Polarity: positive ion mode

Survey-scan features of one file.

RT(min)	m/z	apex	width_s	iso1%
0.70	254.940	2.3e2	4	-
0.71	109.997	8.0e2	3	-
0.71	182.958	5.0e2	5	-
0.71	640.869	4.5e2	4	-
0.71	638.870	3.6e2	4	-
0.71	639.872	3.6e2	4	-
0.71	200.970	3.5e2	4	-
0.71	641.866	3.2e2	4	-
0.71	111.008	3.2e2	4	-
0.71	213.913	3.1e2	4	-
0.71	140.959	2.6e2	5	-
0.71	669.824	2.6e2	4	-
0.71	642.865	2.4e2	4	-
0.71	671.822	2.4e2	4	-
0.71	382.923	2.4e2	4	-
0.71	670.825	2.0e2	3	-
0.71	225.984	2.0e2	4	-
0.71	224.988	1.9e2	5	-
0.71	384.922	1.9e2	4	-
0.71	184.959	1.8e2	3	-
0.71	183.961	1.7e2	4	-
0.71	643.857	1.5e2	3	-
0.71	202.969	1.4e2	3	21
0.71	415.876	1.3e2	3	-
0.71	201.971	1.2e2	5	-
0.71	270.945	1.1e2	5	-
0.71	524.892	1.0e2	4	-
0.71	414.878	1.0e2	3	-
0.71	299.898	1.0e2	4	-
0.71	129.035	9.1e1	5	-
0.72	223.983	5.4e2	4	-
0.72	112.005	3.1e2	5	7
0.72	672.817	1.6e2	4	-
0.72	151.035	1.2e2	4	-
0.72	231.924	1.1e2	4	23
0.72	214.913	1.0e2	4	-
0.72	112.968	9.7e1	3	-
0.72	644.849	9.2e1	3	-
0.73	114.987	1.9e2	5	-
0.73	128.019	1.4e2	4	-
0.76	320.859	9.8e2	2	-
0.76	322.861	3.9e2	2	-
0.76	351.815	3.0e2	2	-
0.78	542.718	7.3e2	3	-
0.78	460.759	2.9e2	3	-
0.78	526.746	2.7e2	3	-
0.78	274.871	2.6e2	4	-
0.78	190.911	1.1e2	3	-
0.79	458.760	6.3e2	3	-
0.79	544.718	3.9e2	3	-
0.79	380.761	3.8e2	3	-
0.79	718.595	2.1e2	2	-
0.79	374.803	1.4e2	2	-
0.79	291.847	1.3e2	3	-
0.79	886.515	1.3e2	2	-
0.79	294.841	1.2e2	3	-
0.79	290.840	3.0e3	3	-
0.79	206.876	1.7e3	3	-
0.79	122.921	1.1e3	4	-
0.79	292.842	9.9e2	3	-
0.79	548.681	2.3e2	2	-
0.79	124.922	2.1e2	3	-
0.79	546.714	1.1e2	3	-
0.80	448.742	1.7e2	5	-
0.80	706.583	1.2e2	2	-
0.80	792.548	9.3e1	3	-
0.81	112.895	5.2e2	2	-
0.81	208.969	4.7e2	2	-
0.82	204.867	3.0e2	2	-
0.82	175.117	2.6e2	2	-
0.83	185.031	4.9e2	3	-
0.83	171.016	2.2e2	2	-
0.84	174.893	1.9e2	5	-
0.84	258.108	1.8e2	3	-
0.85	186.016	2.5e2	2	-
0.85	305.130	1.3e2	4	-
0.85	130.044	5.3e2	3	-
0.85	215.017	2.0e2	4	-
0.85	102.053	1.5e2	3	-
0.86	104.069	1.9e2	3	-
0.87	147.073	3.7e2	4	-
0.87	219.024	2.2e2	6	-
0.89	138.051	3.5e2	3	-
0.89	456.112	1.4e2	3	-
0.90	293.056	9.1e2	3	-
0.91	148.059	4.2e2	4	-
0.92	490.170	3.6e2	4	-
0.92	489.184	2.6e2	4	-
0.92	161.090	1.5e2	4	-
0.92	163.060	1.0e2	4	-
0.93	543.119	9.9e2	4	24
0.93	348.061	9.7e2	3	-
0.93	325.107	5.1e2	3	-
0.93	335.058	4.9e2	2	-
0.93	343.120	3.3e2	3	-
0.93	116.068	3.0e2	3	-
0.93	705.167	2.4e2	2	53
0.93	503.201	1.9e2	5	23
0.93	123.054	1.7e2	3	-
0.93	349.069	1.6e2	2	-
